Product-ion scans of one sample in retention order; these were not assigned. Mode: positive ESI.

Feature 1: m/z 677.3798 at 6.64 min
m/z=221.9988 | rel=64
m/z=467.7607 | rel=58
m/z=515.3290 | rel=89
m/z=516.2835 | rel=53
m/z=677.3721 | rel=999

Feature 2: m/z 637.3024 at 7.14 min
m/z=202.0899 | rel=46
m/z=212.0700 | rel=134
m/z=224.0668 | rel=550
m/z=234.9633 | rel=49
m/z=240.0678 | rel=52
m/z=301.1613 | rel=75
m/z=333.1177 | rel=68
m/z=334.1194 | rel=50
m/z=337.1523 | rel=999
m/z=338.1532 | rel=208
m/z=349.1525 | rel=178
m/z=350.1478 | rel=49
m/z=524.0578 | rel=50
m/z=617.2913 | rel=134
m/z=618.2939 | rel=82
m/z=637.2958 | rel=263

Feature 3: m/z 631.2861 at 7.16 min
m/z=158.9633 | rel=73
m/z=197.0026 | rel=71
m/z=301.1479 | rel=97
m/z=357.1115 | rel=72
m/z=470.1925 | rel=76
m/z=506.1984 | rel=210
m/z=525.2065 | rel=77
m/z=587.0484 | rel=86
m/z=622.0493 | rel=71
m/z=631.2826 | rel=999

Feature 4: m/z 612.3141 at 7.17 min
m/z=148.0743 | rel=22
m/z=180.1023 | rel=101
m/z=181.1099 | rel=22
m/z=202.0848 | rel=299
m/z=203.0871 | rel=28
m/z=279.1424 | rel=24
m/z=301.1581 | rel=140
m/z=302.1617 | rel=48
m/z=305.1836 | rel=21
m/z=311.1375 | rel=129
m/z=312.1409 | rel=28
m/z=315.1695 | rel=999
m/z=316.1687 | rel=67
m/z=323.1353 | rel=44
m/z=324.1404 | rel=35
m/z=327.1688 | rel=718
m/z=328.1747 | rel=80

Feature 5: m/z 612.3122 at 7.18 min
m/z=148.0735 | rel=66
m/z=180.1039 | rel=82
m/z=181.1054 | rel=36
m/z=202.0840 | rel=430
m/z=301.1538 | rel=235
m/z=302.1581 | rel=87
m/z=305.1853 | rel=44
m/z=311.1380 | rel=156
m/z=312.1423 | rel=40
m/z=315.1696 | rel=946
m/z=316.1713 | rel=127
m/z=323.1378 | rel=60
m/z=327.1703 | rel=999
m/z=328.1678 | rel=121

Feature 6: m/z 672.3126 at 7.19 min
m/z=224.0697 | rel=49
m/z=296.0905 | rel=22
m/z=301.1525 | rel=34
m/z=327.1049 | rel=79
m/z=328.1039 | rel=36
m/z=337.1500 | rel=71
m/z=338.1591 | rel=29
m/z=339.1024 | rel=57
m/z=345.1135 | rel=152
m/z=346.1180 | rel=35
m/z=357.1156 | rel=168
m/z=361.1447 | rel=29
m/z=363.1245 | rel=238
m/z=364.1220 | rel=47
m/z=367.1512 | rel=72
m/z=452.1836 | rel=232
m/z=453.1907 | rel=62
m/z=470.2016 | rel=24
m/z=506.1948 | rel=129
m/z=529.4871 | rel=30
m/z=587.2849 | rel=31
m/z=631.2839 | rel=323
m/z=632.2773 | rel=121
m/z=633.2840 | rel=34
m/z=637.3056 | rel=27
m/z=638.2939 | rel=23
m/z=649.2883 | rel=999
m/z=650.2941 | rel=340
m/z=651.2994 | rel=92
m/z=652.3127 | rel=23
m/z=653.3058 | rel=36
m/z=669.3442 | rel=22

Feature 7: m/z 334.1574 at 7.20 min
m/z=136.1142 | rel=46
m/z=138.0914 | rel=55
m/z=174.0995 | rel=38
m/z=180.1028 | rel=358
m/z=206.0491 | rel=164
m/z=218.0489 | rel=128
m/z=224.0593 | rel=159
m/z=225.0633 | rel=30
m/z=229.1356 | rel=121
m/z=236.0618 | rel=63
m/z=242.0704 | rel=121
m/z=243.0826 | rel=34
m/z=244.0568 | rel=26
m/z=254.0717 | rel=117
m/z=259.1469 | rel=53
m/z=267.0814 | rel=54
m/z=272.0858 | rel=59
m/z=273.1610 | rel=81
m/z=277.2104 | rel=31
m/z=285.0943 | rel=42
m/z=287.1339 | rel=28
m/z=289.1537 | rel=487
m/z=290.1587 | rel=65
m/z=301.1553 | rel=999
m/z=302.1598 | rel=99
m/z=303.1028 | rel=95
m/z=309.0974 | rel=40
m/z=321.1121 | rel=32
m/z=327.0987 | rel=202
m/z=331.1325 | rel=137

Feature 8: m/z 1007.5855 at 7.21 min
m/z=363.1343 | rel=21
m/z=631.2805 | rel=252
m/z=632.2836 | rel=65
m/z=635.2797 | rel=20
m/z=649.2903 | rel=999
m/z=650.2908 | rel=319
m/z=651.2968 | rel=110

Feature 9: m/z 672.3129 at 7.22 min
m/z=180.1024 | rel=39
m/z=224.0701 | rel=29
m/z=311.2507 | rel=28
m/z=327.1042 | rel=53
m/z=337.1595 | rel=59
m/z=345.1132 | rel=199
m/z=357.1142 | rel=143
m/z=361.1437 | rel=31
m/z=363.1248 | rel=195
m/z=367.1530 | rel=49
m/z=368.1577 | rel=36
m/z=452.1837 | rel=74
m/z=506.1958 | rel=112
m/z=507.1945 | rel=33
m/z=509.3119 | rel=36
m/z=546.1972 | rel=29
m/z=631.2827 | rel=325
m/z=632.2764 | rel=93
m/z=633.2888 | rel=38
m/z=637.2908 | rel=29
m/z=649.2914 | rel=999
m/z=650.2924 | rel=321
m/z=651.3072 | rel=144

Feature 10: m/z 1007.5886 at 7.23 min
m/z=631.2806 | rel=340
m/z=632.2854 | rel=57
m/z=633.2953 | rel=26
m/z=647.2745 | rel=35
m/z=649.2907 | rel=999
m/z=650.2965 | rel=321
m/z=651.2981 | rel=83
m/z=653.2716 | rel=28

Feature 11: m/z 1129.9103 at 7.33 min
m/z=341.2852 | rel=90
m/z=342.2883 | rel=27
m/z=359.2953 | rel=999
m/z=360.2989 | rel=277
m/z=361.3029 | rel=35
m/z=699.5726 | rel=22
m/z=717.5805 | rel=25
m/z=735.5901 | rel=60
m/z=736.5936 | rel=31
m/z=753.6044 | rel=100
m/z=754.6077 | rel=50
m/z=755.6115 | rel=21

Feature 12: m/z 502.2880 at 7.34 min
m/z=327.1108 | rel=22
m/z=397.2441 | rel=236
m/z=398.2460 | rel=54
m/z=415.2527 | rel=485
m/z=416.2574 | rel=144
m/z=417.2561 | rel=29
m/z=433.2632 | rel=822
m/z=434.2670 | rel=151
m/z=435.2643 | rel=41
m/z=451.2741 | rel=999
m/z=452.2762 | rel=253
m/z=453.2750 | rel=45
m/z=469.2812 | rel=37

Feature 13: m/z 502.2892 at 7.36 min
m/z=397.2417 | rel=208
m/z=398.2463 | rel=39
m/z=415.2532 | rel=470
m/z=416.2571 | rel=140
m/z=417.2756 | rel=21
m/z=433.2635 | rel=600
m/z=434.2664 | rel=180
m/z=435.2689 | rel=29
m/z=451.2740 | rel=999
m/z=452.2765 | rel=256
m/z=453.2780 | rel=55
m/z=455.2622 | rel=32
m/z=469.2848 | rel=22
m/z=470.2855 | rel=30
m/z=499.3673 | rel=23

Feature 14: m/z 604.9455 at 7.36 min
m/z=83.0855 | rel=71
m/z=84.0926 | rel=30
m/z=135.1210 | rel=61
m/z=149.1357 | rel=83
m/z=151.1484 | rel=34
m/z=154.0963 | rel=31
m/z=163.1471 | rel=83
m/z=177.1654 | rel=73
m/z=181.1243 | rel=49
m/z=192.1861 | rel=31
m/z=195.1387 | rel=83
m/z=203.1839 | rel=38
m/z=204.1911 | rel=39
m/z=249.1865 | rel=139
m/z=263.1994 | rel=69
m/z=277.2142 | rel=32
m/z=341.2882 | rel=146
m/z=342.2836 | rel=50
m/z=357.2796 | rel=115
m/z=359.2950 | rel=999
m/z=360.3022 | rel=283
m/z=361.2988 | rel=35
m/z=397.2402 | rel=56
m/z=415.2447 | rel=141
m/z=433.2634 | rel=260
m/z=434.2726 | rel=82
m/z=451.2807 | rel=56
m/z=557.4038 | rel=83
m/z=567.4164 | rel=32
m/z=576.3759 | rel=34

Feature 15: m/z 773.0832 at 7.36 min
m/z=163.1524 | rel=20
m/z=341.2869 | rel=24
m/z=357.2809 | rel=27
m/z=359.2963 | rel=136
m/z=360.2998 | rel=50
m/z=399.2872 | rel=999
m/z=400.2921 | rel=161
m/z=557.9201 | rel=24
m/z=755.5217 | rel=41

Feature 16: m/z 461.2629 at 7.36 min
m/z=93.0714 | rel=33
m/z=105.0726 | rel=51
m/z=123.0440 | rel=30
m/z=149.1314 | rel=37
m/z=165.0911 | rel=215
m/z=166.0976 | rel=32
m/z=177.0956 | rel=37
m/z=189.0869 | rel=31
m/z=229.1193 | rel=32
m/z=397.2431 | rel=353
m/z=398.2460 | rel=116
m/z=415.2518 | rel=614
m/z=416.2554 | rel=232
m/z=417.2621 | rel=47
m/z=433.2649 | rel=957
m/z=434.2668 | rel=271
m/z=435.2737 | rel=87
m/z=451.2727 | rel=999
m/z=452.2778 | rel=470
m/z=453.2950 | rel=47

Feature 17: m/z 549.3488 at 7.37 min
m/z=180.1028 | rel=101
m/z=229.1725 | rel=28
m/z=257.1659 | rel=999
m/z=258.1694 | rel=130
m/z=259.1736 | rel=23

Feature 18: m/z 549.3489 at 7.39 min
m/z=180.1040 | rel=122
m/z=229.1723 | rel=40
m/z=257.1657 | rel=999
m/z=258.1687 | rel=215

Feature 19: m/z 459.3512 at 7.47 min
m/z=82.9471 | rel=35
m/z=109.1061 | rel=23
m/z=120.0278 | rel=26
m/z=133.1019 | rel=25
m/z=137.0955 | rel=85
m/z=149.0963 | rel=28
m/z=151.0751 | rel=35
m/z=165.0918 | rel=999
m/z=166.0959 | rel=168
m/z=176.0766 | rel=22
m/z=177.1660 | rel=26
m/z=189.9208 | rel=23
m/z=201.1671 | rel=26
m/z=204.1430 | rel=22
m/z=217.1247 | rel=27
m/z=413.2387 | rel=151
m/z=414.2396 | rel=39
m/z=431.2458 | rel=171
m/z=432.2525 | rel=43
m/z=433.2758 | rel=30
m/z=449.2560 | rel=374
m/z=450.2661 | rel=164
m/z=451.2683 | rel=24

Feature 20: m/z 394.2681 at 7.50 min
m/z=135.1167 | rel=498
m/z=147.1183 | rel=203
m/z=161.1016 | rel=172
m/z=161.1297 | rel=388
m/z=175.1468 | rel=338
m/z=229.1566 | rel=304
m/z=256.9149 | rel=160
m/z=339.0100 | rel=197
m/z=357.2781 | rel=999
m/z=391.2053 | rel=169

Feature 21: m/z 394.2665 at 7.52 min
m/z=94.0702 | rel=400
m/z=107.0896 | rel=500
m/z=133.1047 | rel=437
m/z=135.1184 | rel=587
m/z=215.1835 | rel=400
m/z=315.2238 | rel=362
m/z=339.2082 | rel=431
m/z=339.2594 | rel=475
m/z=357.2815 | rel=999

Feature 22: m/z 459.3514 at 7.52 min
m/z=82.9464 | rel=56
m/z=152.1200 | rel=49
m/z=165.0918 | rel=792
m/z=166.0980 | rel=120
m/z=203.1077 | rel=61
m/z=324.9075 | rel=49
m/z=339.2280 | rel=105
m/z=397.2746 | rel=65
m/z=413.2375 | rel=296
m/z=414.2412 | rel=93
m/z=431.2446 | rel=273
m/z=432.2569 | rel=150
m/z=433.2487 | rel=52
m/z=449.2589 | rel=999
m/z=450.2670 | rel=184
m/z=453.2528 | rel=62

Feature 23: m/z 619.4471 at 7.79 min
m/z=125.9912 | rel=27
m/z=247.9333 | rel=22
m/z=287.9472 | rel=20
m/z=289.9441 | rel=50
m/z=290.9304 | rel=35
m/z=291.9406 | rel=30
m/z=321.2436 | rel=36
m/z=329.9564 | rel=27
m/z=331.9532 | rel=94
m/z=333.9460 | rel=45
m/z=349.9672 | rel=21
m/z=351.9653 | rel=22
m/z=353.9579 | rel=56
m/z=354.9441 | rel=30
m/z=371.9644 | rel=24
m/z=373.9652 | rel=24
m/z=393.9722 | rel=158
m/z=395.9675 | rel=24
m/z=411.9886 | rel=20
m/z=413.9767 | rel=112
m/z=414.9692 | rel=25
m/z=415.9702 | rel=101
m/z=455.9879 | rel=164
m/z=457.9844 | rel=60
m/z=475.9941 | rel=203
m/z=477.9889 | rel=364
m/z=478.9925 | rel=31
m/z=540.0061 | rel=999
m/z=541.0084 | rel=87
m/z=558.0167 | rel=332
m/z=602.0159 | rel=35
m/z=619.4389 | rel=126

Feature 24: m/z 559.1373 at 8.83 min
m/z=80.9499 | rel=32
m/z=184.8922 | rel=31
m/z=559.1321 | rel=999

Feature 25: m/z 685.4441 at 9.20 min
m/z=184.8894 | rel=61
m/z=265.1245 | rel=58
m/z=357.2881 | rel=50
m/z=685.4352 | rel=999

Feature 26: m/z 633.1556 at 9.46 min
m/z=226.8748 | rel=36
m/z=234.9867 | rel=36
m/z=320.9916 | rel=35
m/z=355.0753 | rel=38
m/z=357.0603 | rel=36
m/z=358.0809 | rel=49
m/z=633.1519 | rel=999

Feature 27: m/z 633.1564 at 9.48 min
m/z=73.0482 | rel=17
m/z=149.0504 | rel=14
m/z=223.0652 | rel=26
m/z=225.0437 | rel=20
m/z=285.0096 | rel=23
m/z=300.0625 | rel=18
m/z=323.1553 | rel=15
m/z=355.0755 | rel=38
m/z=357.0663 | rel=43
m/z=577.3992 | rel=19
m/z=633.1494 | rel=999

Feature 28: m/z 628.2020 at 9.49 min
m/z=91.0563 | rel=56
m/z=148.9403 | rel=51
m/z=149.0467 | rel=55
m/z=223.0640 | rel=530
m/z=224.0627 | rel=83
m/z=225.0473 | rel=107
m/z=267.0003 | rel=55
m/z=281.0515 | rel=171
m/z=285.0131 | rel=155
m/z=286.0108 | rel=63
m/z=295.1482 | rel=49
m/z=299.0643 | rel=165
m/z=300.0739 | rel=50
m/z=303.0194 | rel=50
m/z=341.0176 | rel=124
m/z=355.0709 | rel=999
m/z=356.0690 | rel=219
m/z=357.0665 | rel=219
m/z=359.0302 | rel=115
m/z=361.0297 | rel=54
m/z=371.0986 | rel=55
m/z=373.0970 | rel=73
m/z=429.0903 | rel=98
m/z=453.2402 | rel=56
m/z=625.0350 | rel=73

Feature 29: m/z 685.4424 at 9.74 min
m/z=82.9438 | rel=36
m/z=90.9780 | rel=59
m/z=123.1178 | rel=33
m/z=137.0607 | rel=33
m/z=216.9187 | rel=42
m/z=246.0510 | rel=34
m/z=252.8875 | rel=37
m/z=284.8189 | rel=50
m/z=301.1541 | rel=115
m/z=302.1670 | rel=46
m/z=359.1002 | rel=39
m/z=645.2230 | rel=273
m/z=646.2214 | rel=75
m/z=647.2127 | rel=182
m/z=685.4338 | rel=999

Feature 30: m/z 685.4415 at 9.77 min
m/z=233.0796 | rel=46
m/z=339.1407 | rel=51
m/z=344.7717 | rel=52
m/z=507.6772 | rel=62
m/z=601.2440 | rel=50
m/z=645.2171 | rel=269
m/z=646.2322 | rel=125
m/z=647.2194 | rel=96
m/z=648.2236 | rel=65
m/z=685.4392 | rel=999

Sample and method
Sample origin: Homo sapiens
Instrument: maXis
Preparation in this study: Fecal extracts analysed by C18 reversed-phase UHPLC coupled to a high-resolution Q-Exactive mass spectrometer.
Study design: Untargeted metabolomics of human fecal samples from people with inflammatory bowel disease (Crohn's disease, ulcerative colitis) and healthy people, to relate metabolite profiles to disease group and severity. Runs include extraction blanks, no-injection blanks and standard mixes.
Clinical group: Crohn's disease
Material: feces
Project: IBD Severity Part 2 Human Samples
Keywords: Human, IBD, Fecal, Serum
Accession: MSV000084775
